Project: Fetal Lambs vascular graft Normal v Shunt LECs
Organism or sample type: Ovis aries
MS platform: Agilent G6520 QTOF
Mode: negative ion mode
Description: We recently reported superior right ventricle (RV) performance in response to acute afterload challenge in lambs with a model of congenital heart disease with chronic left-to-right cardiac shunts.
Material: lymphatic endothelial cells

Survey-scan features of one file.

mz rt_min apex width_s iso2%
966.002 1.91 1.8e5 18 -
866.006 1.91 4.8e3 22 -
136.872 1.91 1.8e3 23 -
134.875 1.91 1.6e3 22 -
580.257 1.96 1.6e3 14 -
571.496 1.97 2.1e3 8 35
599.525 1.99 3.1e3 8 37
433.296 2.01 2.4e3 17 -
609.558 2.01 2.2e3 9 -
623.573 2.02 4.1e3 10 -
595.540 2.02 2.8e3 13 -
396.840 2.02 2.3e3 8 -
394.842 2.02 1.9e3 15 -
651.605 2.02 1.7e3 8 -
192.995 2.04 4.1e3 10 -
591.583 2.04 3.1e3 14 -
179.012 2.04 2.4e3 12 -
916.601 2.04 2.2e3 15 -
563.551 2.06 8.1e3 15 10
417.320 2.06 4.6e3 20 -
426.358 2.06 2.1e3 16 -
563.341 2.07 3.4e3 8 28
59.015 2.09 6.9e3 15 -
207.008 2.09 6.8e3 5 -
535.519 2.09 6.4e3 14 -
915.599 2.09 3.3e3 9 -
396.347 2.09 2.5e3 16 -
996.010 2.11 2.5e4 7 4
242.967 2.11 3.9e3 9 -
207.064 2.11 3.6e3 6 -
284.267 2.11 3.1e3 46 -
263.037 2.11 2.2e3 9 -
244.965 2.11 2.2e3 6 -
381.226 2.11 2.1e3 17 -
706.994 2.11 2.0e3 121 -
300.994 2.11 1.7e3 7 -
336.327 2.12 1.5e5 17 4
157.123 2.12 1.0e4 21 -
585.342 2.12 7.4e3 17 -
655.418 2.12 2.8e3 16 15
364.355 2.12 2.2e3 15 -
223.134 2.14 1.8e4 18 -
242.176 2.14 9.9e3 18 -
308.294 2.14 9.5e3 16 -
366.337 2.14 4.0e3 15 -
334.309 2.14 2.5e3 16 -
205.159 2.16 5.6e3 17 -
386.815 2.17 2.1e3 11 -
352.853 2.17 1.9e3 21 -
123.013 2.21 6.6e3 26 -
388.814 2.22 2.4e3 17 -
980.017 2.29 3.0e5 12 -
996.011 2.29 1.8e4 31 6
982.020 2.29 1.2e4 12 -
221.024 2.29 8.9e3 10 13
207.010 2.29 5.5e3 10 -
880.023 2.29 3.6e3 13 -
408.861 2.29 2.2e3 35 -
249.016 2.31 4.2e3 9 -
410.857 2.31 2.5e3 46 -
207.064 2.32 3.1e3 8 -
256.237 2.32 2.2e3 9 -
242.968 2.34 5.6e3 28 -
263.035 2.34 2.2e3 11 -
304.989 2.34 2.1e3 32 -
179.018 2.36 3.0e3 5 -
294.906 2.39 1.8e3 7 -
201.025 2.41 1.1e4 23 -
300.991 2.41 5.3e3 168 -
188.941 2.41 4.6e3 13 -
302.988 2.41 3.2e3 167 -
286.976 2.41 1.7e3 25 -
187.007 2.42 4.6e3 28 -
233.044 2.42 2.0e3 6 -
168.963 2.44 2.4e3 19 -
434.900 2.44 1.8e3 25 -
116.962 2.46 3.4e3 14 -
254.901 2.46 2.4e3 14 -
176.930 2.46 1.7e3 22 -
154.947 2.47 1.1e4 20 -
156.952 2.47 1.9e3 23 -
172.958 2.49 1.1e4 21 12
361.012 2.49 2.3e3 31 -
194.938 2.51 2.5e3 40 -
194.878 2.51 2.5e3 28 -
295.229 2.51 2.4e3 24 -
182.965 2.51 2.3e3 33 -
247.056 2.51 1.8e3 12 -
280.941 2.51 1.8e3 5 -
227.201 2.51 1.7e3 33 -
143.020 2.51 1.7e3 24 -
192.882 2.52 2.1e3 67 -
1008.025 2.52 2.0e3 33 -
196.876 2.52 1.8e3 25 -
218.923 2.54 3.3e3 26 -
278.944 2.54 3.2e3 27 -
339.199 2.54 2.5e3 24 -
189.005 2.54 1.9e3 25 -
193.027 2.54 1.8e3 10 -
254.901 2.57 2.0e3 159 -
233.043 2.57 1.9e3 12 -
136.936 2.59 3.3e3 22 -
1032.983 2.59 1.8e3 29 -
119.036 2.61 5.4e4 33 -
216.925 2.61 4.1e3 24 -
123.019 2.61 3.4e3 11 -
855.977 2.61 2.8e3 27 -
220.921 2.61 2.2e3 24 -
1033.988 2.61 2.1e3 38 -
281.248 2.62 2.2e4 30 -
201.113 2.62 3.9e3 27 -
202.987 2.62 1.9e3 16 -
978.977 2.62 1.8e3 79 -
287.972 2.62 1.8e3 21 -
297.151 2.62 1.8e3 23 -
406.867 2.62 1.8e3 27 -
115.076 2.64 2.9e3 31 -
955.972 2.66 7.9e4 23 32
966.998 2.66 7.6e4 24 -
279.233 2.66 1.3e4 23 -
1015.983 2.66 1.2e4 23 -
311.169 2.66 5.1e3 23 -
325.185 2.66 5.0e3 24 -
319.230 2.66 3.7e3 24 -
277.195 2.66 2.8e3 6 -
1006.022 2.66 1.6e3 30 -
151.056 2.67 2.1e5 11 1
982.992 2.67 8.0e4 23 4
121.044 2.67 3.0e4 11 -
137.039 2.67 1.2e4 15 -
179.049 2.67 6.9e3 9 -
291.199 2.67 5.5e3 23 -
305.217 2.67 5.3e3 25 -
116.928 2.67 4.8e3 12 -
282.252 2.67 4.7e3 26 -
120.039 2.67 4.2e3 29 -
279.050 2.67 2.6e3 12 -
293.187 2.67 2.3e3 27 -
994.032 2.67 2.1e3 33 -
727.994 2.67 1.9e3 33 -
867.003 2.67 1.9e3 30 -
1072.058 2.69 7.3e3 10 -
165.034 2.69 2.4e3 15 -
297.245 2.69 1.8e3 15 -
129.091 2.69 1.6e3 44 -
1031.978 2.71 4.6e3 33 -
207.065 2.71 4.0e3 23 -
276.947 2.71 3.9e3 28 -
882.997 2.71 3.0e3 25 -
171.102 2.71 2.4e3 32 -
235.181 2.72 8.6e3 4 -
236.178 2.72 2.4e3 5 -
233.155 2.74 6.1e4 4 -
794.948 2.74 1.8e3 6 -
196.875 2.74 1.6e3 40 -
244.966 2.77 3.9e3 216 -
203.019 2.77 1.7e3 16 -
240.969 2.79 9.4e3 453 -
179.014 2.79 3.6e3 139 -
193.028 2.79 2.3e3 12 -
605.997 2.79 1.7e3 189 -
194.887 2.79 1.7e3 6 -
217.002 2.81 5.3e3 474 -
263.036 2.99 3.1e3 42 -
866.005 3.02 2.0e3 58 -
187.008 3.02 1.7e3 30 -
410.854 3.12 2.0e3 61 -
193.028 3.17 2.3e3 21 -
235.009 3.21 4.6e3 28 -
202.987 3.21 1.9e3 18 -
194.885 3.32 1.6e3 8 -
421.225 3.34 1.4e4 11 9
321.211 3.37 2.3e3 13 -
194.879 3.41 1.8e3 7 -
307.196 3.42 2.0e3 14 -
293.180 3.49 7.9e3 14 -
250.144 3.57 5.2e3 12 -
349.206 3.59 2.4e3 15 -
235.008 3.64 5.2e3 14 -
339.199 3.64 2.5e3 17 -
253.082 3.66 5.5e3 11 -
265.148 3.67 1.0e4 15 -
325.184 3.69 6.5e3 18 -
263.036 3.71 3.1e3 182 -
311.168 3.74 4.6e3 22 14
187.001 3.76 1.8e3 12 -
248.974 3.79 2.4e4 78 -
247.056 3.82 1.6e3 19 -
339.326 3.86 2.6e3 22 -
239.067 3.86 1.8e3 11 -
291.199 3.86 1.8e3 88 -
216.925 3.86 1.7e3 85 -
187.007 3.87 1.8e3 31 -
176.045 3.89 2.3e3 274 -
193.029 3.91 2.3e3 8 -
297.152 3.92 1.8e3 23 -
233.044 3.92 1.7e3 48 -
194.884 3.92 1.6e3 5 -
135.971 3.96 1.7e3 83 -
305.216 3.96 1.7e3 14 -
